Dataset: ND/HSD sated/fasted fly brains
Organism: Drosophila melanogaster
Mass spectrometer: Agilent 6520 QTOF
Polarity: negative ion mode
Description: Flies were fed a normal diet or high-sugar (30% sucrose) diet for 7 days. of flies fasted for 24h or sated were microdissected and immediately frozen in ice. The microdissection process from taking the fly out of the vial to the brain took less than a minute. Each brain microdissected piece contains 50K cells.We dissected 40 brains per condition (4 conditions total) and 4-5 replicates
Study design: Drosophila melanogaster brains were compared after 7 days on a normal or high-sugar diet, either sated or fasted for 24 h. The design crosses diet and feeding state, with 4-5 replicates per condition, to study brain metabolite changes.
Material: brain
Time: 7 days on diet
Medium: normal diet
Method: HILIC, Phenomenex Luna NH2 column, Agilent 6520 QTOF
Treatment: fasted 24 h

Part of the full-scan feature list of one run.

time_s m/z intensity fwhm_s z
1522 150.941 1.1e3 18 -
1522 544.847 7.5e2 75 -
1522 176.976 7.4e2 17 -
1522 392.856 7.2e2 34 -
1523 358.879 1.6e3 147 -
1523 196.906 1.6e3 20 -
1523 379.909 1.2e3 116 -
1523 332.884 8.4e2 15 -
1523 452.829 7.9e2 6 -
1523 561.812 7.0e2 12 -
1523 648.807 7.0e2 7 -
1524 759.769 1.0e3 137 -
1524 198.952 7.7e2 7 -
1524 672.753 7.5e2 111 -
1524 614.782 7.0e2 55 -
1524 96.970 6.5e2 13 -
1525 501.839 1.5e3 223 -
1525 176.045 9.7e2 38 -
1526 416.872 1.7e3 171 -
1526 254.905 1.5e3 9 -
1526 553.818 1.3e3 190 -
1526 199.001 1.3e3 39 -
1526 276.931 1.1e3 9 -
1526 838.745 8.2e2 171 -
1526 296.880 6.5e2 32 -
1526 340.897 6.4e2 12 -
1527 637.785 1.2e3 229 -
1527 212.916 9.6e2 10 -
1527 134.972 6.6e2 36 -
1529 253.020 8.7e2 27 -
1529 864.737 7.8e2 76 -
1530 275.882 9.7e2 28 -
1530 276.878 6.7e2 12 -
1531 252.921 1.2e3 15 -
1531 613.784 7.0e2 53 -
1531 597.825 6.8e2 11 -
1532 255.233 9.5e2 84 -
1532 198.956 6.5e2 12 -
1533 233.044 9.1e2 15 -
1533 198.953 8.5e2 11 -
1533 551.808 7.8e2 13 -
1533 492.798 6.5e2 7 -
1534 759.762 7.6e2 6 -
1534 762.765 7.0e2 116 -
1534 319.887 6.5e2 16 -
1535 276.929 8.2e2 9 -
1535 516.801 8.1e2 10 -
1536 535.086 1.4e3 20 2
1536 655.794 1.1e3 72 -
1536 285.047 9.7e2 26 -
1537 804.772 6.6e2 40 -
1537 362.897 6.5e2 63 -
1538 1030.016 1.1e3 7 -
1538 392.848 6.7e2 6 -
1538 313.902 6.7e2 39 -
1540 254.958 7.6e2 29 -
1541 595.789 8.9e2 7 -
1541 550.768 8.2e2 29 -
1541 432.827 6.5e2 8 -
1542 399.863 1.4e3 55 -
1542 630.795 7.1e2 13 -
1542 551.818 6.9e2 23 -
1542 778.772 6.6e2 87 -
1543 186.975 1.7e3 59 -
1543 253.021 7.4e2 15 -
1544 374.853 1.3e3 60 -
1544 735.769 8.3e2 115 -
1544 372.969 7.4e2 26 -
1545 150.942 7.9e2 10 -
1547 597.817 7.1e2 44 -
1547 276.927 6.8e2 9 -
1548 252.925 1.3e3 42 -
1548 390.865 8.2e2 22 -
1548 168.963 6.6e2 28 -
1549 554.820 8.0e2 10 -
1550 155.060 1.0e3 48 -
1550 681.790 9.1e2 30 -
1550 254.955 7.8e2 7 -
1550 400.858 6.9e2 9 -
1550 392.854 6.6e2 11 -
1551 699.798 9.2e2 74 -
1551 786.760 7.2e2 28 -
1552 502.839 9.9e2 26 -
1552 276.932 8.1e2 10 -
1553 581.814 8.4e2 48 -
1553 432.930 7.5e2 51 -
1554 288.911 1.5e3 8 -
1554 212.913 1.3e3 35 -
1554 254.957 8.7e2 9 -
1555 199.001 9.7e2 12 -
1556 354.954 1.2e3 16 -
1556 255.232 6.9e2 15 -
1558 812.747 7.3e2 104 -
1558 699.789 6.4e2 7 -
1559 595.792 1.0e3 19 -
1560 314.898 1.2e3 11 -
1560 374.858 9.8e2 13 -
1560 253.019 9.0e2 19 -
1560 356.845 7.6e2 17 -
1560 276.879 6.9e2 12 -
1560 295.890 6.5e2 17 -
1562 330.906 1.5e3 41 -
1562 272.882 1.0e3 109 -
1562 390.869 6.9e2 12 -
1564 956.977 1.1e3 76 -
1565 416.868 1.5e3 8 -
1565 212.916 8.2e2 15 -
1565 134.974 7.7e2 21 -
1566 196.905 1.5e3 36 -
1566 734.769 1.2e3 192 -
1566 426.022 7.4e2 19 -
1567 399.860 1.2e3 18 -
1567 339.893 9.5e2 14 -
1567 291.084 6.4e2 32 -
1568 700.801 1.1e3 8 -
1568 683.784 7.5e2 12 -
1568 312.984 7.3e2 12 -
1568 1035.000 6.8e2 12 -
1570 413.859 1.7e3 21 -
1570 372.863 1.3e3 32 -
1570 252.924 1.2e3 43 -
1570 505.988 1.1e3 19 -
1571 390.864 1.0e3 34 -
1571 432.933 8.3e2 21 -
1571 287.912 7.4e2 17 -
1571 296.882 6.7e2 16 -
1571 197.039 6.4e2 15 -
1573 177.040 7.0e2 29 -
1573 400.861 6.7e2 83 -
1573 175.954 6.5e2 6 -
1574 150.941 8.6e2 39 -
1574 198.954 7.9e2 39 -
1576 313.905 7.0e2 16 -
1576 392.854 6.4e2 15 -
1577 812.750 7.4e2 14 -
1577 881.024 6.9e2 41 -
1578 413.862 1.5e3 5 -
1578 595.798 8.3e2 12 -
1578 459.828 6.7e2 11 -
1578 674.803 6.4e2 9 -
1579 314.896 1.2e3 10 -
1579 681.792 1.0e3 24 -
1579 701.801 7.9e2 22 -
1579 295.886 7.7e2 21 -
1580 254.907 1.4e3 54 -
1580 374.854 1.0e3 23 -
1580 270.930 1.0e3 18 -
1580 114.926 8.8e2 34 -
1580 276.878 7.8e2 11 -
1580 516.819 7.2e2 7 -
1580 492.802 6.8e2 16 -
1580 432.929 6.7e2 25 -
1580 340.895 6.7e2 14 -
1581 432.832 9.0e2 78 -
1581 134.972 7.9e2 38 -
1581 984.011 7.2e2 6 -
1581 168.965 7.0e2 10 -
1582 176.978 8.7e2 29 -
1582 550.767 8.7e2 90 -
1582 595.805 8.3e2 10 -
1582 597.819 7.7e2 17 -
1582 208.070 6.7e2 40 -
1583 330.909 1.1e3 5 -
1583 291.090 7.7e2 6 -
1584 640.781 1.2e3 109 -
1584 196.910 1.1e3 16 -
1586 339.897 1.2e3 105 -
1586 330.846 1.0e3 16 -
1586 478.835 8.5e2 79 -
1586 544.842 7.0e2 11 -
1587 358.880 1.3e3 64 -
1587 291.084 6.6e2 23 -
1588 392.852 6.9e2 15 -
1589 330.903 1.3e3 10 -
1589 559.808 7.3e2 45 -
1590 683.790 9.3e2 31 -
1590 157.125 8.7e2 16 -
1590 983.991 8.5e2 44 -
1591 285.045 1.0e3 7 -
1591 502.841 8.2e2 10 -
1593 416.873 1.7e3 65 -
1593 353.857 1.3e3 13 -
1593 760.772 1.1e3 10 -
1593 726.788 7.8e2 23 -
1593 332.885 7.6e2 6 -
1593 348.854 6.6e2 19 -
1593 152.932 6.5e2 6 -
1595 983.998 7.9e2 32 -
1596 595.799 8.5e2 12 -
1596 254.954 8.3e2 12 -
1597 176.932 1.0e3 9 -
1597 759.770 9.4e2 106 -
1597 630.793 9.3e2 63 -
1597 330.850 9.1e2 14 -
1597 94.982 7.8e2 21 -
1599 276.882 7.1e2 45 -
1600 658.791 1.2e3 150 -
1600 212.913 1.0e3 40 -
1600 276.929 1.0e3 34 -
1601 330.907 1.4e3 24 -
